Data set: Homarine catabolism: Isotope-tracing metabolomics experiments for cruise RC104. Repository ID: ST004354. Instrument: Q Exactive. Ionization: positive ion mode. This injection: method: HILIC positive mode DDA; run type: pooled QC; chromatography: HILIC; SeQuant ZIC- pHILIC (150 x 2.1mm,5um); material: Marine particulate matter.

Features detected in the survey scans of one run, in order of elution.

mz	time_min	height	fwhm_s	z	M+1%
129.089	24.05	4.9e4	17	-	-
269.942	24.05	3.4e4	13	-	-
458.865	24.05	3.2e4	19	-	-
163.996	24.05	2.9e4	21	-	-
67.042	24.05	2.3e4	7	-	-
374.883	24.07	6.3e4	24	-	-
508.835	24.07	5.0e4	17	-	-
604.848	24.07	4.5e4	8	-	-
129.091	24.07	3.1e4	8	-	-
112.062	24.07	2.8e4	45	-	-
475.874	24.08	6.3e4	7	-	-
100.112	24.08	6.1e4	250	-	-
564.829	24.10	5.3e4	12	-	-
206.943	24.10	4.0e4	23	-	-
119.040	24.10	2.6e4	9	-	-
187.947	24.12	3.7e4	20	-	-
62.973	24.12	3.2e4	14	-	-
129.057	24.13	5.7e4	7	-	-
102.092	24.15	5.6e4	116	-	-
143.030	24.15	5.4e4	5	-	-
128.975	24.15	4.9e4	9	-	-
294.912	24.15	3.9e4	4	-	-
129.030	24.17	6.5e4	11	-	-
396.865	24.17	6.1e4	41	-	-
88.095	24.17	6.1e4	521	-	-
425.852	24.17	5.8e4	18	-	-
542.847	24.17	3.6e4	10	-	-
128.933	24.18	5.5e4	12	-	-
128.876	24.18	5.4e4	13	-	-
266.929	24.18	5.2e4	20	-	-
686.831	24.18	3.8e4	7	-	-
524.811	24.18	3.3e4	7	-	-
168.379	24.18	3.2e4	7	-	-
95.546	24.18	3.0e4	7	-	-
63.111	24.18	2.7e4	8	-	-
211.952	24.19	6.6e4	12	-	-
134.118	24.19	4.3e4	7	-	-
122.547	24.19	4.3e4	10	-	-
214.940	24.19	4.3e4	17	-	-
312.883	24.19	3.7e4	22	-	-
713.821	24.21	5.0e4	12	-	-
228.941	24.21	3.9e4	10	-	-
91.042	24.22	4.3e4	25	-	-
571.810	24.22	4.2e4	14	-	-
756.834	24.22	4.2e4	10	-	-
219.047	24.22	3.7e4	23	-	-
94.066	24.22	3.3e4	7	-	-
826.739	24.23	5.9e4	11	-	-
444.873	24.23	5.0e4	7	-	-
294.912	24.23	4.6e4	7	-	-
184.920	24.23	4.1e4	17	-	-
227.970	24.23	4.0e4	28	-	-
90.055	24.23	3.5e4	9	-	-
128.934	24.26	6.7e4	8	-	-
198.185	24.26	4.6e4	13	-	-
592.816	24.26	4.3e4	7	-	-
159.030	24.29	6.4e4	13	-	-
125.071	24.29	4.9e4	7	-	-
84.964	24.29	4.7e4	19	-	-
615.799	24.30	3.9e4	5	-	-
93.022	24.30	3.8e4	8	-	-
413.867	24.32	5.8e4	9	-	-
235.852	24.32	4.8e4	17	-	-
209.942	24.35	5.4e4	3	-	-
253.932	24.36	6.4e4	12	-	-
697.321	24.36	6.0e4	7	-	-
455.845	24.36	5.5e4	11	-	-
336.898	24.36	5.0e4	41	-	-
426.849	24.37	5.2e4	31	-	-
86.080	24.37	4.2e4	27	-	-
126.078	24.37	4.1e4	7	-	-
129.090	24.39	6.2e4	15	-	-
168.379	24.39	5.7e4	5	-	-
294.912	24.39	4.4e4	5	-	-
864.815	24.40	6.1e4	13	-	-
128.930	24.41	5.8e4	24	-	-
117.066	24.41	5.5e4	6	-	-
245.095	24.41	4.4e4	74	-	-
334.874	24.41	4.0e4	6	-	-
238.067	24.43	6.8e4	18	-	-
488.841	24.43	4.9e4	13	-	-
254.932	24.43	4.1e4	10	-	-
112.095	24.44	5.8e4	78	-	-
742.742	24.44	5.2e4	5	-	-
123.693	24.44	4.8e4	28	-	-
62.973	24.44	3.7e4	4	-	-
62.992	24.46	5.0e4	27	-	-
235.851	24.46	4.9e4	15	-	-
171.113	24.47	5.0e4	10	-	-
81.521	24.47	3.8e4	5	-	-
665.351	24.48	5.4e4	14	-	-
98.097	24.48	5.4e4	20	-	-
102.092	24.48	5.3e4	11	-	-
865.285	24.50	6.9e4	8	-	-
163.978	24.50	5.2e4	8	-	-
140.971	24.50	4.9e4	8	-	-
507.375	24.51	6.1e4	9	-	-
625.802	24.51	5.8e4	4	-	-
629.839	24.51	5.0e4	24	-	-
751.773	24.51	4.7e4	6	-	-
736.837	24.52	5.7e4	15	-	-
128.987	24.52	4.2e4	5	-	-
212.074	24.54	7.0e4	24	-	-
124.087	24.54	7.0e4	5	-	-
707.343	24.54	6.2e4	16	-	-
740.783	24.54	5.9e4	9	-	-
99.056	24.54	5.4e4	12	-	-
78.032	24.54	4.6e4	8	-	-
266.929	24.55	5.1e4	5	-	-
425.853	24.57	3.9e4	6	-	-
677.312	24.58	5.7e4	7	-	-
91.042	24.58	4.5e4	6	-	-
145.980	24.59	6.7e4	11	-	-
125.071	24.59	5.6e4	6	-	-
129.039	24.59	5.1e4	6	-	-
802.315	24.62	5.4e4	6	-	-
273.735	24.63	5.2e4	5	-	-
123.673	24.63	5.1e4	22	-	-
855.766	24.65	6.5e4	11	-	-
360.884	24.65	5.9e4	6	-	-
532.813	24.65	5.8e4	17	-	-
62.854	24.65	5.5e4	13	-	-
63.112	24.65	5.5e4	15	-	-
189.957	24.65	5.2e4	5	-	-
62.973	24.65	4.9e4	19	-	-
62.992	24.66	6.2e4	5	-	-
571.810	24.66	5.6e4	9	-	-
697.822	24.66	4.8e4	8	-	-
886.799	24.68	6.4e4	8	-	-
62.061	24.68	5.2e4	7	-	-
106.046	24.69	5.8e4	7	-	-
554.815	24.69	5.7e4	5	-	-
90.092	24.70	6.1e4	8	-	-
560.858	24.70	4.9e4	11	-	-
210.943	24.70	4.5e4	8	-	-
531.832	24.71	6.2e4	16	-	-
865.285	24.71	5.3e4	6	-	-
65.013	24.73	5.9e4	22	-	-
62.853	24.75	4.4e4	8	-	-
128.888	24.75	4.4e4	14	-	-
128.818	24.76	4.6e4	7	-	-
625.800	24.77	6.8e4	8	-	-
525.899	24.77	5.5e4	6	-	-
123.652	24.77	5.1e4	13	-	-
123.697	24.77	4.8e4	12	-	-
611.367	24.79	7.1e4	18	-	-
112.095	24.81	5.7e4	10	-	-
251.944	24.81	4.6e4	13	-	-
749.333	24.83	5.7e4	13	-	-
168.379	24.83	5.1e4	7	-	-
